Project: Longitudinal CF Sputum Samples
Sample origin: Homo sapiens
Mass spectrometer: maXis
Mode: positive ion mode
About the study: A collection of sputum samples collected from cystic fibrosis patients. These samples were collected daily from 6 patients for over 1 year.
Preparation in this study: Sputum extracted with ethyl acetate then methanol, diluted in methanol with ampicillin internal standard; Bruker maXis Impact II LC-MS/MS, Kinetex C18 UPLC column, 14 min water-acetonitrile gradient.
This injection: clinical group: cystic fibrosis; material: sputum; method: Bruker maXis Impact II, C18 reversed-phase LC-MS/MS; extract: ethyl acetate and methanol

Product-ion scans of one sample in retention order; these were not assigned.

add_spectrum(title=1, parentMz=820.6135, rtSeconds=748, mz_values=[98.9837, 184.0719, 490.3934, 510.4133, 637.5479, 757.5486, 759.5387, 760.5311, 761.5458, 762.5361, 763.5759, 810.6147, 818.5763, 820.6135], intensity_values=[9, 100, 8, 8, 9, 12, 13, 16, 13, 13, 9, 7, 10, 17])

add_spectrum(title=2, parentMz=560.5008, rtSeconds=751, mz_values=[97.1001, 108.0800, 123.0810, 135.1165, 191.1071, 201.1346, 235.0878, 293.1815, 311.2940, 318.2142, 403.2524, 499.3618, 541.3801, 560.5049], intensity_values=[5, 4, 6, 4, 4, 5, 4, 3, 4, 5, 4, 4, 4, 100])

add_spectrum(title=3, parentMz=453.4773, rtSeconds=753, mz_values=[121.0995, 123.0427, 124.0952, 158.1942, 186.2243, 187.0375, 187.2230, 214.2533, 242.2815, 243.2814, 263.1305, 270.3084, 284.0961, 453.4819], intensity_values=[6, 7, 4, 6, 18, 7, 9, 13, 15, 4, 5, 5, 6, 100])

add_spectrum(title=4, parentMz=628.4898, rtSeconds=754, mz_values=[135.0779, 135.1149, 137.0613, 155.1412, 264.2785, 266.2821, 268.3049, 287.0181, 425.1827, 473.4050, 560.5002, 561.5042, 562.5139, 608.3533], intensity_values=[6, 5, 5, 6, 12, 5, 7, 6, 6, 5, 100, 41, 7, 4])

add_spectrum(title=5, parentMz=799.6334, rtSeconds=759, mz_values=[184.0721, 185.0735, 186.0779, 195.0082, 612.5383, 736.5325, 737.5267, 757.5227, 758.5320, 796.5457, 796.5920, 796.6314, 797.6201, 799.6453], intensity_values=[100, 6, 5, 11, 7, 8, 8, 6, 5, 5, 5, 6, 7, 5])

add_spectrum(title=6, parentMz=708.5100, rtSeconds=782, mz_values=[184.0745, 439.2016, 495.2643, 495.3116, 496.2719, 551.3265, 552.3272, 553.3365, 607.3892, 608.3925, 609.4092, 663.4501, 664.4540, 665.4571], intensity_values=[23, 9, 53, 6, 15, 90, 40, 6, 88, 33, 9, 100, 41, 7])

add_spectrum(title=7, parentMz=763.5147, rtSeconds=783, mz_values=[101.0698, 184.0726, 185.0755, 760.5902], intensity_values=[29, 100, 12, 4])

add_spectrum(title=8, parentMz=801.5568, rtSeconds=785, mz_values=[109.1030, 138.1009, 140.1479, 146.9800, 164.0079, 184.0715, 185.0761, 195.0028, 623.4984, 758.5043, 798.5386, 798.6291, 799.5432, 801.5582], intensity_values=[6, 8, 7, 10, 16, 100, 16, 20, 8, 6, 12, 8, 10, 8])

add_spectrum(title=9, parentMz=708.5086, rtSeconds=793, mz_values=[184.0724, 185.0765, 439.2021, 495.2647, 496.2629, 551.3282, 552.3345, 607.3882, 608.3988, 663.4553, 664.4525, 706.5457], intensity_values=[100, 12, 6, 16, 8, 22, 7, 26, 16, 20, 8, 4])

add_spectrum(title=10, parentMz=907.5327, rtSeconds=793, mz_values=[184.0694, 283.0176, 286.9890, 341.3022, 627.5309, 648.5005, 649.5089, 757.5530, 768.5863, 769.5841, 770.5138, 772.5123, 905.5025, 907.5309], intensity_values=[21, 100, 9, 7, 11, 17, 15, 7, 9, 7, 6, 9, 31, 36])

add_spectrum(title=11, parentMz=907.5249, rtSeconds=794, mz_values=[184.0705, 283.0202, 286.9930, 341.2978, 430.9165, 627.5226, 628.5449, 629.5574, 647.5065, 648.5000, 768.6028, 772.5238, 905.5109, 907.5287], intensity_values=[22, 100, 31, 14, 14, 27, 15, 12, 21, 12, 19, 10, 39, 44])

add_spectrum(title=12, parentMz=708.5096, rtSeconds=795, mz_values=[184.0723, 184.1012, 185.0755, 186.0779, 495.2619, 551.3251, 552.3337, 607.3948, 608.3917, 663.4566, 664.4684], intensity_values=[100, 8, 10, 5, 15, 12, 7, 12, 7, 12, 10])
